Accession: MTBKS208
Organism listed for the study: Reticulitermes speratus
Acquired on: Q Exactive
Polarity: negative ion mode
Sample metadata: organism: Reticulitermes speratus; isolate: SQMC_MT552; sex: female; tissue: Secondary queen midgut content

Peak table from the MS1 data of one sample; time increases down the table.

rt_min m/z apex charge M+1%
8.10 268.874 3.2e4 - -
8.10 378.845 2.5e4 - -
8.10 520.777 2.3e4 - -
8.10 535.806 1.9e4 - -
8.10 444.911 1.9e4 - -
8.10 428.828 1.5e4 - -
8.13 602.792 3.5e4 - -
8.13 350.923 3.3e4 - -
8.13 480.794 3.0e4 - -
8.13 380.866 2.9e4 - -
8.13 556.793 2.8e4 - -
8.13 423.836 2.8e4 - -
8.13 391.818 2.2e4 - -
8.13 321.888 2.1e4 - -
8.13 248.887 2.1e4 - -
8.13 379.936 2.0e4 - -
8.13 412.853 1.9e4 - -
8.13 456.787 1.9e4 - -
8.13 385.845 1.9e4 - -
8.13 538.801 1.8e4 - -
8.13 550.777 1.5e4 - -
8.17 473.839 3.1e4 - -
8.17 334.880 2.8e4 - -
8.17 276.907 1.9e4 - -
8.17 256.937 1.9e4 - -
8.17 276.897 1.8e4 - -
8.17 290.010 1.6e4 - -
8.17 400.835 1.4e4 - -
8.20 445.831 2.0e4 - -
8.20 384.861 1.5e4 - -
8.20 321.921 1.4e4 - -
8.23 342.825 2.2e4 - -
8.23 361.890 1.9e4 - -
8.26 521.213 2.4e4 - -
8.26 348.984 1.5e4 - -
8.29 566.771 3.0e4 - -
8.29 519.778 2.1e4 - -
8.29 589.762 1.9e4 - -
8.29 348.955 1.5e4 - -
8.31 339.838 2.1e4 - -
8.31 384.887 2.1e4 - -
8.31 447.865 1.8e4 - -
8.35 475.849 2.3e4 - -
8.38 393.893 2.7e4 - -
8.38 387.893 2.3e4 - -
8.38 492.856 2.0e4 - -
8.38 344.877 1.9e4 - -
8.38 292.958 1.7e4 - -
8.41 280.967 3.0e4 - -
8.41 493.820 1.6e4 - -
8.41 420.821 1.6e4 - -
8.44 330.899 2.1e4 - -
8.44 324.924 1.6e4 - -
8.47 524.774 2.5e4 - -
8.47 252.997 2.4e4 - -
8.47 302.943 2.1e4 - -
8.47 462.805 2.0e4 - -
8.47 317.880 1.8e4 - -
8.47 456.788 1.7e4 - -
8.47 586.819 1.7e4 - -
8.51 418.912 2.4e4 - -
8.51 375.878 2.2e4 - -
8.51 281.950 2.1e4 - -
8.51 414.912 2.0e4 - -
8.51 430.851 1.9e4 - -
8.51 317.965 1.9e4 - -
8.51 244.985 1.6e4 - -
8.54 265.032 1.7e4 - -
8.54 385.845 1.6e4 - -
8.57 333.883 1.4e4 - -
8.57 274.961 1.4e4 - -
8.61 520.776 2.7e4 - -
8.61 556.793 2.4e4 - -
8.61 337.917 2.2e4 - -
8.61 534.784 2.0e4 - -
8.61 274.890 1.8e4 - -
8.61 307.937 1.7e4 - -
8.61 353.856 1.6e4 - -
8.61 370.931 1.6e4 - -
8.61 306.945 1.5e4 - -
8.61 343.045 1.5e4 - -
8.61 333.894 1.4e4 - -
8.65 396.909 2.1e4 - -
8.65 386.882 1.9e4 - -
8.65 490.825 1.7e4 - -
8.65 430.922 1.6e4 - -
8.65 294.954 1.6e4 - -
8.67 398.838 2.4e4 - -
8.67 367.907 2.3e4 - -
8.70 467.819 2.6e4 - -
8.70 298.247 2.0e4 - -
8.70 657.748 1.8e4 - -
8.70 296.998 1.8e4 - -
8.77 481.793 3.1e4 - -
8.77 286.970 2.2e4 - -
8.77 374.846 2.2e4 - -
8.77 489.827 2.2e4 - -
8.77 342.836 1.8e4 - -
8.77 538.800 1.7e4 - -
8.77 257.913 1.6e4 - -
